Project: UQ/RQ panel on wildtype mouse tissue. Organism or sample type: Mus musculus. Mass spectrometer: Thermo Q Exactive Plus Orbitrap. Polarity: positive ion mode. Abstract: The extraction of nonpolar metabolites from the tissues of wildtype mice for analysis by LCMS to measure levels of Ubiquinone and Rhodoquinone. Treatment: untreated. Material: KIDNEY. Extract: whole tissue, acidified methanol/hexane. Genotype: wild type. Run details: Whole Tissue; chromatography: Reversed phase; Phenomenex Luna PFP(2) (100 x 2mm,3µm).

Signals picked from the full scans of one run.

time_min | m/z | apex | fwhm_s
1.70 | 768.783 | 5.5e4 | 3
1.70 | 747.482 | 2.8e4 | 5
1.71 | 764.545 | 3.9e4 | 2
1.71 | 815.529 | 3.4e4 | 2
1.71 | 844.530 | 3.4e4 | 6
1.71 | 840.544 | 3.3e4 | 37
1.71 | 857.523 | 2.1e4 | 3
1.71 | 809.582 | 6.4e4 | 3
1.71 | 920.479 | 2.7e4 | 9
1.71 | 785.515 | 1.9e4 | 2
1.72 | 820.612 | 2.3e4 | 3
1.72 | 780.036 | 2.3e4 | 4
1.72 | 883.526 | 1.8e4 | 7
1.72 | 825.472 | 4.1e4 | 10
1.72 | 824.472 | 3.3e4 | 14
1.73 | 839.530 | 3.9e4 | 9
1.73 | 705.589 | 2.2e4 | 9
1.73 | 833.601 | 2.1e4 | 1
1.73 | 763.442 | 2.7e4 | 1
1.73 | 785.602 | 2.6e4 | 2
1.73 | 768.181 | 2.5e4 | 28
1.73 | 944.482 | 1.7e4 | 4
1.74 | 820.589 | 2.0e4 | 1
1.74 | 814.646 | 3.0e4 | 5
1.74 | 842.473 | 2.0e4 | 1
1.75 | 769.442 | 3.8e4 | 5
1.75 | 875.503 | 2.0e4 | 12
1.76 | 747.570 | 1.8e4 | 2
1.76 | 765.546 | 2.2e4 | 1
1.77 | 769.268 | 3.0e4 | 10
1.77 | 759.223 | 2.1e4 | 42
1.77 | 809.606 | 6.5e4 | 3
1.78 | 785.522 | 1.9e4 | 6
1.78 | 768.777 | 6.2e4 | 3
1.78 | 769.848 | 3.0e4 | 3
1.78 | 874.485 | 2.8e4 | 12
1.79 | 765.537 | 2.1e4 | 3
1.79 | 925.511 | 4.3e4 | 17
1.79 | 928.771 | 2.3e4 | 2
1.79 | 815.559 | 3.2e4 | 2
1.79 | 853.514 | 4.8e4 | 24
1.79 | 815.538 | 4.2e4 | 8
1.79 | 857.530 | 2.2e4 | 6
1.80 | 732.564 | 3.6e4 | 1
1.80 | 763.440 | 2.6e4 | 2
1.80 | 788.027 | 2.3e4 | 12
1.80 | 839.540 | 2.7e4 | 3
1.81 | 762.599 | 3.4e4 | 2
1.81 | 763.463 | 2.5e4 | 6
1.81 | 892.509 | 1.7e4 | 2
1.81 | 860.497 | 2.2e4 | 3
1.81 | 797.579 | 1.8e4 | 10
1.81 | 927.521 | 1.9e4 | 9
1.81 | 802.563 | 1.8e4 | 2
1.82 | 732.546 | 3.8e4 | 6
1.82 | 826.485 | 2.1e4 | 5
1.83 | 813.676 | 2.5e4 | 2
1.84 | 833.589 | 2.2e4 | 4
1.85 | 758.228 | 2.7e4 | 10
1.85 | 820.618 | 2.2e4 | 1
1.85 | 768.787 | 4.1e4 | 2
1.85 | 800.546 | 2.0e4 | 17
1.85 | 880.585 | 1.9e4 | 1
1.86 | 820.593 | 2.1e4 | 2
1.86 | 805.572 | 2.1e4 | 1
1.87 | 785.608 | 2.8e4 | 8
1.87 | 860.610 | 2.5e4 | 2
1.87 | 765.541 | 2.1e4 | 4
1.87 | 865.603 | 1.9e4 | 1
1.87 | 769.446 | 4.0e4 | 3
1.87 | 929.589 | 2.8e4 | 25
1.88 | 874.498 | 1.8e4 | 2
1.88 | 913.573 | 1.8e4 | 55
1.88 | 876.519 | 2.3e4 | 1
1.88 | 866.474 | 1.7e4 | 3
1.89 | 765.535 | 2.0e4 | 1
1.89 | 832.245 | 1.8e4 | 5
1.89 | 820.615 | 2.7e4 | 2
1.90 | 809.608 | 6.5e4 | 5
1.90 | 768.786 | 3.7e4 | 1
1.90 | 817.589 | 2.6e4 | 17
1.90 | 739.548 | 2.1e4 | 22
1.90 | 785.521 | 2.0e4 | 3
1.90 | 857.530 | 1.8e4 | 3
1.91 | 860.627 | 5.6e4 | 4
1.91 | 769.446 | 3.9e4 | 1
1.91 | 833.585 | 2.1e4 | 2
1.91 | 874.478 | 1.8e4 | 1
1.91 | 842.604 | 1.8e4 | 3
1.92 | 769.267 | 2.8e4 | 21
1.92 | 762.585 | 3.6e4 | 4
1.92 | 859.534 | 3.1e4 | 57
1.92 | 733.562 | 2.0e4 | 32
1.93 | 700.530 | 2.1e4 | 23
1.93 | 820.593 | 2.6e4 | 2
1.93 | 832.255 | 1.8e4 | 1
1.94 | 769.445 | 3.8e4 | 1
1.94 | 765.539 | 2.3e4 | 1
1.94 | 815.561 | 3.7e4 | 2
1.94 | 874.495 | 2.0e4 | 32
1.94 | 817.588 | 2.6e4 | 2
1.95 | 732.545 | 3.8e4 | 3
1.95 | 832.242 | 1.7e4 | 3
1.95 | 876.540 | 2.3e4 | 5
1.95 | 785.522 | 1.9e4 | 2
1.96 | 705.590 | 2.2e4 | 11
1.96 | 763.444 | 1.8e4 | 1
1.97 | 785.608 | 3.7e4 | 6
1.98 | 809.607 | 6.9e4 | 8
1.98 | 769.446 | 3.8e4 | 3
1.98 | 857.534 | 1.9e4 | 5
1.98 | 865.595 | 2.1e4 | 34
1.98 | 762.589 | 3.4e4 | 2
1.98 | 705.593 | 2.0e4 | 2
1.99 | 880.603 | 1.8e4 | 1
1.99 | 732.544 | 3.4e4 | 1
2.00 | 799.543 | 5.3e4 | 83
2.00 | 829.552 | 1.8e4 | 2
2.00 | 941.489 | 1.7e4 | 7
2.00 | 635.542 | 3.0e4 | 65
2.01 | 839.536 | 2.3e4 | 1
2.01 | 820.594 | 2.2e4 | 2
2.01 | 833.596 | 2.2e4 | 1
2.01 | 885.542 | 2.4e4 | 7
2.01 | 768.930 | 1.8e4 | 1
2.02 | 785.606 | 3.4e4 | 7
2.02 | 863.583 | 1.9e4 | 5
2.02 | 854.575 | 2.4e4 | 3
2.02 | 876.545 | 1.9e4 | 1
2.02 | 839.546 | 2.2e4 | 1
2.03 | 880.605 | 2.1e4 | 2
2.03 | 820.614 | 2.5e4 | 2
2.04 | 768.787 | 2.9e4 | 1
2.04 | 822.461 | 2.7e4 | 6
2.04 | 634.450 | 2.4e4 | 59
2.05 | 833.590 | 2.4e4 | 14
2.06 | 856.528 | 2.8e4 | 6
2.06 | 817.583 | 2.2e4 | 9
2.07 | 765.545 | 2.6e4 | 10
2.07 | 860.502 | 1.8e4 | 3
2.07 | 815.540 | 4.7e4 | 7
2.07 | 732.561 | 3.4e4 | 1
2.07 | 820.595 | 2.5e4 | 4
2.07 | 880.604 | 2.2e4 | 2
2.08 | 856.531 | 2.4e4 | 3
2.08 | 883.534 | 1.8e4 | 7
2.08 | 840.542 | 2.7e4 | 2
2.08 | 900.557 | 2.0e4 | 27
2.08 | 759.227 | 1.8e4 | 2
2.08 | 732.546 | 3.9e4 | 15
2.08 | 885.545 | 2.1e4 | 12
2.09 | 880.594 | 2.0e4 | 2
2.09 | 853.519 | 2.7e4 | 13
2.09 | 768.789 | 2.6e4 | 3
2.10 | 705.586 | 2.0e4 | 6
2.10 | 860.512 | 1.7e4 | 3
2.11 | 833.589 | 2.3e4 | 7
2.11 | 785.523 | 1.9e4 | 1
2.11 | 820.602 | 1.8e4 | 1
2.12 | 839.541 | 2.3e4 | 4
2.12 | 809.583 | 6.3e4 | 3
2.12 | 856.540 | 2.6e4 | 1
2.13 | 785.618 | 2.7e4 | 2
2.14 | 880.609 | 2.3e4 | 2
2.14 | 860.613 | 1.8e4 | 1
2.14 | 869.477 | 1.7e4 | 2
2.15 | 863.585 | 1.8e4 | 1
2.15 | 796.579 | 5.1e4 | 143
2.15 | 762.587 | 3.7e4 | 9
2.15 | 900.591 | 2.1e4 | 3
2.15 | 880.621 | 2.4e4 | 3
2.16 | 864.603 | 3.3e4 | 71
2.16 | 705.591 | 1.9e4 | 3
2.16 | 822.457 | 2.1e4 | 2
2.16 | 884.536 | 2.1e4 | 3
2.17 | 854.575 | 2.7e4 | 10
2.17 | 820.618 | 2.6e4 | 2
2.17 | 900.580 | 2.1e4 | 3
2.17 | 829.544 | 1.9e4 | 22
2.18 | 680.478 | 2.8e4 | 69
2.18 | 765.548 | 2.4e4 | 5
2.18 | 860.618 | 1.9e4 | 2
2.18 | 856.511 | 2.4e4 | 1
2.18 | 758.225 | 2.6e4 | 17
2.19 | 716.534 | 2.6e4 | 50
2.19 | 833.592 | 2.3e4 | 9
2.19 | 941.487 | 1.8e4 | 37
2.19 | 604.536 | 4.9e4 | 168
2.19 | 758.230 | 2.6e4 | 30
2.20 | 805.562 | 3.0e4 | 9
2.20 | 853.521 | 2.2e4 | 5
2.20 | 839.543 | 1.9e4 | 1
2.21 | 884.530 | 2.2e4 | 12
2.22 | 854.569 | 2.0e4 | 2
2.22 | 860.504 | 2.3e4 | 2
2.23 | 762.589 | 3.8e4 | 2
2.23 | 880.602 | 2.0e4 | 2
2.23 | 854.581 | 2.0e4 | 1
2.23 | 820.595 | 2.2e4 | 4
2.23 | 822.484 | 2.0e4 | 6
2.23 | 768.788 | 2.5e4 | 3
2.23 | 817.582 | 2.4e4 | 10
2.25 | 934.533 | 2.1e4 | 4
2.25 | 854.576 | 2.0e4 | 2
2.25 | 856.522 | 2.4e4 | 2
2.26 | 925.513 | 2.7e4 | 20
2.26 | 762.591 | 3.7e4 | 1
2.26 | 705.592 | 1.8e4 | 2
2.26 | 833.582 | 1.7e4 | 4
2.27 | 785.606 | 4.1e4 | 3
2.27 | 933.542 | 2.1e4 | 26
2.27 | 860.511 | 2.1e4 | 3
2.28 | 880.605 | 1.9e4 | 3
2.28 | 758.223 | 2.2e4 | 5
2.29 | 854.571 | 2.2e4 | 7
2.29 | 885.552 | 2.1e4 | 2
2.29 | 759.221 | 2.0e4 | 123
2.29 | 839.545 | 1.8e4 | 2
2.29 | 800.548 | 1.7e4 | 3
2.30 | 820.595 | 2.6e4 | 2
2.30 | 732.546 | 3.8e4 | 4
2.30 | 865.593 | 2.0e4 | 31
2.30 | 705.582 | 2.0e4 | 14
2.31 | 817.585 | 1.9e4 | 3
2.31 | 833.593 | 2.3e4 | 1
2.32 | 762.608 | 4.4e4 | 6
2.32 | 722.509 | 1.8e4 | 40
2.32 | 805.560 | 2.4e4 | 4
2.32 | 822.481 | 1.9e4 | 1
2.32 | 880.588 | 1.8e4 | 9
2.33 | 809.582 | 6.5e4 | 1
2.33 | 817.591 | 2.2e4 | 2
2.34 | 747.574 | 3.6e4 | 100
2.34 | 809.585 | 5.9e4 | 1
2.36 | 805.558 | 2.3e4 | 2
2.36 | 907.621 | 3.9e4 | 99
2.36 | 902.573 | 1.9e4 | 29
2.37 | 817.580 | 2.1e4 | 5
2.38 | 768.789 | 2.2e4 | 7
2.38 | 854.581 | 1.9e4 | 2
2.38 | 762.610 | 3.8e4 | 1
2.38 | 858.516 | 3.0e4 | 14
2.39 | 820.598 | 2.4e4 | 3
2.39 | 856.536 | 2.2e4 | 2
2.40 | 809.584 | 5.8e4 | 2
2.40 | 809.608 | 6.0e4 | 3
2.41 | 862.631 | 6.5e4 | 4
2.41 | 756.560 | 3.3e4 | 42
2.41 | 860.506 | 1.8e4 | 2
2.41 | 890.596 | 3.2e4 | 83
2.41 | 853.525 | 1.9e4 | 3
2.42 | 876.533 | 2.2e4 | 1
2.43 | 863.639 | 3.7e4 | 4
2.43 | 840.548 | 3.0e4 | 16
2.44 | 762.607 | 3.9e4 | 4
2.44 | 856.536 | 2.1e4 | 1
2.44 | 809.607 | 6.7e4 | 5
2.44 | 864.599 | 2.9e4 | 17
2.45 | 820.605 | 3.0e4 | 1
2.45 | 860.516 | 1.9e4 | 5
2.46 | 809.585 | 6.2e4 | 2
2.46 | 854.562 | 2.4e4 | 3
2.46 | 884.529 | 1.9e4 | 4
2.48 | 732.546 | 3.9e4 | 25
2.48 | 762.589 | 3.8e4 | 1
2.48 | 817.590 | 1.8e4 | 5
2.48 | 802.568 | 2.6e4 | 36
2.49 | 762.607 | 4.2e4 | 4
2.49 | 856.516 | 1.9e4 | 2
2.50 | 839.541 | 2.4e4 | 10
2.50 | 768.787 | 1.9e4 | 9
2.50 | 854.574 | 2.1e4 | 9
2.50 | 868.483 | 2.0e4 | 3
2.50 | 860.509 | 1.8e4 | 2
2.52 | 883.533 | 1.9e4 | 29
2.52 | 833.586 | 2.3e4 | 14
2.52 | 820.596 | 2.3e4 | 6
2.53 | 809.583 | 5.9e4 | 1
2.54 | 809.609 | 5.6e4 | 1
2.54 | 840.542 | 2.8e4 | 2
2.54 | 931.530 | 1.9e4 | 11
2.54 | 902.571 | 1.7e4 | 11
2.54 | 884.531 | 2.2e4 | 40
2.54 | 817.582 | 1.9e4 | 2
2.54 | 853.521 | 2.0e4 | 5
2.54 | 880.602 | 1.7e4 | 3
2.55 | 809.584 | 5.9e4 | 2
2.55 | 885.544 | 2.2e4 | 27
2.55 | 868.486 | 1.8e4 | 3
2.55 | 933.541 | 2.1e4 | 29
2.56 | 762.589 | 3.6e4 | 1
2.56 | 705.579 | 1.8e4 | 3
2.56 | 860.518 | 1.9e4 | 9
2.57 | 705.590 | 1.8e4 | 1
2.57 | 833.589 | 2.0e4 | 1
2.58 | 854.565 | 1.8e4 | 2
2.60 | 833.588 | 1.8e4 | 1
2.60 | 817.588 | 2.1e4 | 5
2.61 | 856.560 | 2.3e4 | 4
2.62 | 854.582 | 2.0e4 | 2
2.62 | 880.606 | 1.9e4 | 1
2.62 | 815.546 | 5.3e4 | 57
2.62 | 705.577 | 1.9e4 | 49
2.62 | 809.607 | 6.7e4 | 12
2.62 | 852.512 | 3.3e4 | 11
2.63 | 802.564 | 2.6e4 | 23
2.63 | 833.589 | 2.0e4 | 3
2.64 | 817.588 | 2.1e4 | 14
2.64 | 925.511 | 2.5e4 | 78
2.64 | 815.694 | 5.6e4 | 3
2.64 | 868.472 | 1.9e4 | 1
2.65 | 820.618 | 2.8e4 | 6
2.66 | 809.584 | 5.4e4 | 2
2.66 | 840.552 | 3.2e4 | 15
2.67 | 787.601 | 4.9e4 | 56
2.68 | 856.568 | 2.0e4 | 1
2.69 | 758.228 | 2.6e4 | 14
2.69 | 853.517 | 1.7e4 | 2
2.69 | 833.591 | 1.8e4 | 3
2.70 | 839.550 | 1.8e4 | 2
2.70 | 854.579 | 1.8e4 | 1
2.71 | 722.500 | 2.0e4 | 2
2.71 | 900.556 | 1.9e4 | 45
2.71 | 907.613 | 3.5e4 | 1
2.72 | 864.601 | 2.5e4 | 6
2.72 | 856.583 | 2.0e4 | 1
2.73 | 680.479 | 2.7e4 | 39
2.73 | 854.566 | 1.9e4 | 4
2.74 | 796.576 | 3.9e4 | 2
2.75 | 860.519 | 2.1e4 | 7
2.76 | 890.590 | 3.2e4 | 77
2.76 | 858.513 | 2.6e4 | 12
2.76 | 880.599 | 1.9e4 | 3
2.76 | 732.563 | 3.4e4 | 1
2.76 | 820.619 | 2.9e4 | 8
2.77 | 864.593 | 2.4e4 | 23
2.78 | 809.584 | 5.8e4 | 2
2.78 | 852.512 | 2.7e4 | 4
2.79 | 736.581 | 3.6e4 | 102
2.81 | 840.562 | 2.4e4 | 1
2.81 | 815.719 | 6.3e4 | 12
2.81 | 815.693 | 5.5e4 | 3
2.82 | 809.608 | 6.0e4 | 39
2.82 | 809.584 | 5.4e4 | 2
2.84 | 858.512 | 2.6e4 | 58
2.85 | 900.574 | 2.0e4 | 2
2.85 | 758.225 | 2.0e4 | 1
2.85 | 933.540 | 1.8e4 | 9
2.86 | 854.579 | 1.8e4 | 2
2.86 | 817.580 | 2.2e4 | 3
2.86 | 698.555 | 1.9e4 | 7
2.87 | 852.512 | 3.0e4 | 6
2.88 | 856.584 | 2.1e4 | 2
2.89 | 680.467 | 1.8e4 | 3
2.89 | 902.571 | 1.8e4 | 13
2.90 | 864.604 | 2.2e4 | 2
2.91 | 815.719 | 6.2e4 | 2
2.91 | 859.526 | 2.2e4 | 2
2.91 | 820.619 | 3.1e4 | 5
2.91 | 839.546 | 1.9e4 | 4
2.91 | 883.534 | 1.9e4 | 18
2.92 | 809.584 | 5.1e4 | 1
2.92 | 840.547 | 2.6e4 | 1
2.95 | 880.601 | 1.8e4 | 1
2.95 | 722.508 | 1.8e4 | 16
2.96 | 839.542 | 1.9e4 | 8
2.96 | 815.693 | 5.4e4 | 1
2.96 | 820.621 | 2.9e4 | 2
2.96 | 876.547 | 2.9e4 | 36
2.96 | 860.525 | 1.8e4 | 7
2.97 | 880.602 | 2.0e4 | 7
2.97 | 839.555 | 1.8e4 | 3
2.98 | 815.719 | 6.2e4 | 10
2.98 | 852.513 | 2.4e4 | 10
2.99 | 856.569 | 1.9e4 | 11
3.00 | 815.694 | 5.1e4 | 1
3.00 | 815.572 | 4.4e4 | 2
3.02 | 758.227 | 2.4e4 | 48
3.04 | 907.618 | 3.7e4 | 59
3.05 | 864.602 | 2.0e4 | 4
3.05 | 817.580 | 1.8e4 | 8
3.08 | 832.244 | 2.1e4 | 104
3.11 | 809.584 | 4.4e4 | 4
3.13 | 839.553 | 2.0e4 | 7
3.15 | 852.525 | 2.3e4 | 5
3.24 | 880.599 | 1.7e4 | 8
3.26 | 815.548 | 4.6e4 | 4
3.28 | 716.544 | 1.8e4 | 9
3.33 | 762.607 | 5.0e4 | 69
3.33 | 864.596 | 2.0e4 | 6
3.36 | 736.592 | 3.0e4 | 7
3.37 | 815.694 | 5.5e4 | 8
3.37 | 815.575 | 4.6e4 | 6
3.39 | 839.546 | 2.1e4 | 12
3.41 | 833.594 | 2.1e4 | 8
3.50 | 856.594 | 1.8e4 | 10
3.53 | 736.482 | 1.8e4 | 14
3.54 | 809.586 | 5.1e4 | 8
3.56 | 839.547 | 1.8e4 | 10
3.60 | 815.550 | 6.0e4 | 18
